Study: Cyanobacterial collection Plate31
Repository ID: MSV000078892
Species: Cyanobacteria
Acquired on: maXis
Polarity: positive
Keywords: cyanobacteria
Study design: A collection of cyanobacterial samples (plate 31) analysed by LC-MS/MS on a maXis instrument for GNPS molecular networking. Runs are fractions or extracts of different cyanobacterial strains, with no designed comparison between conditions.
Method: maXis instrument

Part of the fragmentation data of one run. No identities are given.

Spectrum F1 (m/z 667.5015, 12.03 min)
94.1138	49
118.1230	52
165.1665	62
189.1633	49
193.1927	71
227.0488	63
229.0580	48
252.3183	61
308.1592	47
318.3749	65
319.3837	56
330.3900	81
346.4153	64
363.0734	69
371.3514	97
431.9766	48
438.9636	49
494.5550	49
495.4762	82
541.1099	52
555.5989	64
592.9972	48
604.3553	49
605.6699	100
628.5971	47
662.4087	49
663.7908	69
664.8067	68

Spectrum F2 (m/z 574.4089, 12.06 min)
87.9423	5
167.0885	5
169.1638	7
184.1191	7
187.1894	5
226.9604	6
227.0474	5
251.3054	15
260.2409	6
263.2282	5
318.3842	5
338.9850	5
346.4288	6
353.1488	8
356.4034	5
360.4416	9
378.4595	100
379.4633	23
380.4674	8
437.5102	6
507.6118	7
555.7703	12
557.7261	7
559.6081	6
571.6749	5
571.7230	5
572.7015	13
572.7791	19

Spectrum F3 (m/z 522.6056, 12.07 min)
73.9908	62
99.0849	54
131.1391	52
133.1391	45
165.1999	46
184.9662	58
207.1830	47
227.0515	76
243.1077	53
244.2057	49
278.2950	56
321.7490	46
371.3093	100
402.1785	48
420.0699	47
431.0909	44
435.5172	46
447.2309	48
448.9501	55
453.4618	47
488.7157	53
502.8903	57
505.5946	44
510.4672	52
514.9069	51
520.5005	49
520.8020	63
522.6026	78

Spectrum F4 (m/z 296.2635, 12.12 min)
142.1470	78
145.1539	22
159.0304	100
160.0338	20
205.2388	19
223.2562	20
227.0472	38
233.2524	18
249.2570	16
291.8858	16

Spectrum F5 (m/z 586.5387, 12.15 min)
173.2023	27
182.0280	27
208.0973	29
228.0642	28
244.0575	26
277.2689	26
285.1130	28
314.3356	28
319.3813	33
332.3965	29
371.3771	32
372.4597	33
394.4184	36
452.9899	32
483.7321	27
510.6994	31
513.6581	100
514.6670	61
516.6592	53
521.4075	29
551.5630	28
569.9749	28
570.7625	84
571.7696	40
583.6531	33
584.6879	56
584.7539	42
584.8180	49

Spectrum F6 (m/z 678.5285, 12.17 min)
128.1564	29
147.1855	28
157.1862	28
201.0370	27
227.0480	64
245.2728	27
263.2784	30
318.3753	88
335.3768	28
336.3837	30
337.3556	33
346.4261	29
358.3144	28
378.3970	27
442.4240	27
495.4833	31
496.4640	73
501.0798	28
511.5745	31
543.6647	27
551.5570	34
566.1530	29
586.7027	41
592.7213	29
663.7373	37
664.7249	38
675.7530	45
676.7722	100

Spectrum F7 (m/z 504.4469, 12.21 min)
167.1817	49
184.9634	54
221.2397	42
227.0541	53
231.2066	71
266.2652	46
290.3254	42
299.3317	53
318.3727	100
319.3734	65
322.2436	52
332.4030	47
367.4204	55
370.3720	58
371.3150	46
385.4322	46
391.2575	43
393.3472	43
433.1630	54
437.4408	42
466.0940	48
467.1690	46
501.5539	61
501.7418	48
502.6027	59
502.7347	42

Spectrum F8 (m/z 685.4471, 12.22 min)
101.1366	40
159.0340	36
182.0265	39
193.0356	36
193.1989	49
199.2300	34
223.9090	36
227.0456	46
318.3773	44
329.3533	36
332.3965	42
346.4200	44
363.0787	42
403.4163	100
404.4242	48
405.3435	38
430.2750	37
430.4526	34
496.4662	40
545.6744	35
553.5551	40
576.6129	40
614.7834	51
647.7073	39
682.7244	34
683.3747	37
683.7701	44
683.9239	38

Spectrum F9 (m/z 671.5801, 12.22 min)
156.1924	38
169.0914	35
201.0351	34
203.2285	34
228.0565	34
247.2821	35
277.3269	36
316.3560	37
322.3143	38
329.3877	44
334.4070	34
346.4234	34
350.3863	41
360.4432	100
370.3941	43
497.4159	37
540.2784	40
559.7104	58
572.7124	80
584.7114	100
598.7257	54
599.7399	98
629.6543	49
636.3184	42
639.1738	36
642.6863	35
668.7818	89
669.7837	70

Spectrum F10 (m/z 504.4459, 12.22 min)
127.1670	21
135.8450	18
184.9684	21
186.9745	22
201.2271	18
227.0536	21
254.9853	20
271.7430	22
301.3476	21
320.9997	22
358.3755	23
371.3125	21
373.4037	22
420.8834	18
438.3958	22
439.3300	21
446.4453	21
446.9922	26
451.8579	25
460.1555	22
470.2148	29
501.5538	19
501.6960	23
502.5569	18
502.6715	22
502.7162	100

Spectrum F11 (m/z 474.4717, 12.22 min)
136.1677	39
168.1763	46
172.1074	39
172.2041	31
202.8540	35
245.8723	36
246.9316	35
269.0784	38
273.7517	33
307.2976	35
319.6680	52
320.2270	45
369.3604	32
387.2428	32
413.3905	38
426.7477	45
465.3282	39
470.9791	41
471.4458	33
471.5323	62
472.5457	31
472.5789	33
472.6829	100

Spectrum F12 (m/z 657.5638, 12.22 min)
117.1259	63
168.1299	61
219.2009	76
263.2466	59
263.2801	75
271.1002	60
291.0884	60
302.3555	65
318.3694	83
332.3818	59
334.3795	60
336.4072	64
344.7084	68
389.0390	87
432.3214	75
558.7247	63
561.6730	71
576.7277	61
584.6903	71
585.7238	85
591.7635	84
612.7960	63
620.6762	61
625.6379	60
654.8009	88
655.7410	100
655.8051	87
655.8748	77

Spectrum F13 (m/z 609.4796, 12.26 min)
136.1741	25
143.1202	22
159.0232	22
177.1680	28
215.0583	29
227.0487	22
236.2414	28
246.1055	22
261.1593	25
283.3350	24
469.4837	26
512.5826	22
520.7841	23
523.8205	23
539.6518	41
539.6696	40
542.2862	24
542.4716	22
548.9540	25
568.6794	23
577.6436	26
580.9159	24
588.2653	23
594.7690	100
595.7699	27
597.8297	26
607.7474	33
607.9299	30

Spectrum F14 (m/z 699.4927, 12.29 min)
159.0283	57
168.2126	23
227.0461	52
299.3243	17
318.3686	24
325.3523	17
348.3922	17
357.2989	22
363.0742	18
431.0944	100
439.4576	20
486.5650	24
499.1018	25
518.5423	18
526.5647	18
527.6266	22
550.3334	19
579.6432	18
610.6870	17
612.7881	17
613.6987	61
614.7182	40
630.7974	18
635.1912	19
696.7756	17
696.8396	22
697.8074	17
697.8549	26

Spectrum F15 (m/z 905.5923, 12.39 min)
146.1944	13
227.0177	51
237.1751	13
305.2601	15
363.0352	16
499.0370	14
567.0349	20
567.3288	13
567.4308	97
568.4099	39
568.4395	33
591.4313	16
592.4343	14
595.4011	14
625.4512	15
626.4538	61
627.4662	100
628.4703	35
629.4719	14
635.0566	15
772.1172	20
817.0273	13
901.8400	30
901.9609	15
902.2359	14
902.8638	15
903.8150	37
903.8652	23

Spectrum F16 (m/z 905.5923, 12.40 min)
227.0483	41
310.3414	6
363.0795	8
413.4327	5
431.0959	9
431.8046	5
499.1165	5
505.8831	6
567.5001	45
568.5064	25
569.5167	7
592.5263	6
593.5036	6
594.5405	7
595.5109	11
623.5640	8
626.5457	55
627.5491	100
627.6854	10
628.5555	43
629.5565	8
671.7481	6
703.1840	7
771.1626	14
885.7129	14
901.9453	6
902.9883	6
903.9530	8

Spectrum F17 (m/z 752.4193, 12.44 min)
89.9888	4
223.9058	4
227.0483	9
245.2201	4
260.1926	3
329.3927	4
334.3572	4
354.3692	4
380.0876	5
495.7704	4
518.6229	3
529.4178	4
542.5891	4
683.7559	9
685.7325	9
693.6364	6
694.6580	4
698.9533	4
709.6819	100
710.6838	47
711.4073	4
711.6824	65
712.6769	20
713.6808	10
714.6848	4
749.8094	4
750.7465	6
750.8513	4

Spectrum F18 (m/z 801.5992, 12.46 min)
106.9943	48
124.1608	51
136.1719	54
139.8527	62
159.0299	75
170.0551	49
227.0483	86
244.0398	65
249.9145	47
295.2798	55
302.8081	55
354.0387	48
363.0803	85
413.4512	72
414.4420	100
480.8743	51
506.5705	51
531.0163	58
563.5786	58
567.1042	51
685.7524	48
797.3738	64
798.0029	99
798.3522	57
799.8152	54
799.8842	67
799.9744	75
800.0286	64

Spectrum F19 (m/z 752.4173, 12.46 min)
227.0446	4
315.1911	3
318.3645	3
333.2118	3
393.4357	3
401.3722	2
421.4212	2
447.3342	3
463.5409	2
494.7728	4
582.5073	2
631.7004	3
653.5966	4
683.7443	6
684.7535	2
685.7217	3
687.7713	2
693.6413	5
694.6444	5
695.6310	3
709.1849	2
709.6791	100
710.6821	56
711.6795	72
712.6859	31
713.6794	5
714.7012	2
749.8318	2

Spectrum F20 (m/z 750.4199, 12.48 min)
655.5969	2
683.7491	3
693.6381	6
694.6468	6
695.6495	3
709.1430	2
709.6768	100
709.7838	3
710.6790	43
711.6788	48
712.6834	27
713.6849	5
747.8797	2

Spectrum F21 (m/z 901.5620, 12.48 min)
227.0466	43
363.0989	24
460.4142	29
461.4214	49
492.4638	34
503.4596	24
505.4356	21
506.4354	21
519.4606	44
520.4603	87
521.4587	39
533.4698	45
534.4843	44
548.5058	47
549.5040	32
565.4873	21
567.4955	32
591.5000	43
592.5218	68
593.5209	100
594.5325	26
595.5520	27
626.5406	26
757.7494	32
758.7481	30
815.8589	22
898.0408	21
899.8981	27

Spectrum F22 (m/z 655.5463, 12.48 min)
99.1161	22
140.8380	28
196.1917	20
216.0016	22
235.2626	21
251.2623	24
260.2745	24
261.8055	21
266.0645	21
318.3736	23
331.3825	29
333.3950	22
356.3747	23
360.4284	54
444.8368	25
447.5279	20
459.0511	21
478.8056	20
539.5251	22
556.6965	40
582.6986	100
583.6826	21
585.7056	22
589.7267	38
600.7613	25
611.7662	30
621.1702	21
652.8041	21

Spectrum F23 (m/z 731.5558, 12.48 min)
91.0166	37
135.1373	33
159.0303	53
219.0137	33
227.0487	65
244.0435	35
252.9828	34
295.3300	35
309.2667	40
341.3289	38
384.3936	47
431.0882	79
453.5403	34
471.5245	34
477.5346	34
494.7664	65
495.7799	53
522.7942	51
530.5970	42
562.6271	36
594.7815	35
685.7239	50
686.7148	63
687.7269	100
721.7833	34
721.9758	44
728.8531	62
728.9195	35

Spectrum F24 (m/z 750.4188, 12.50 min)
655.5983	2
683.7444	2
693.6411	6
709.6768	100
710.6785	48
711.6763	55
712.6830	21
713.6824	5
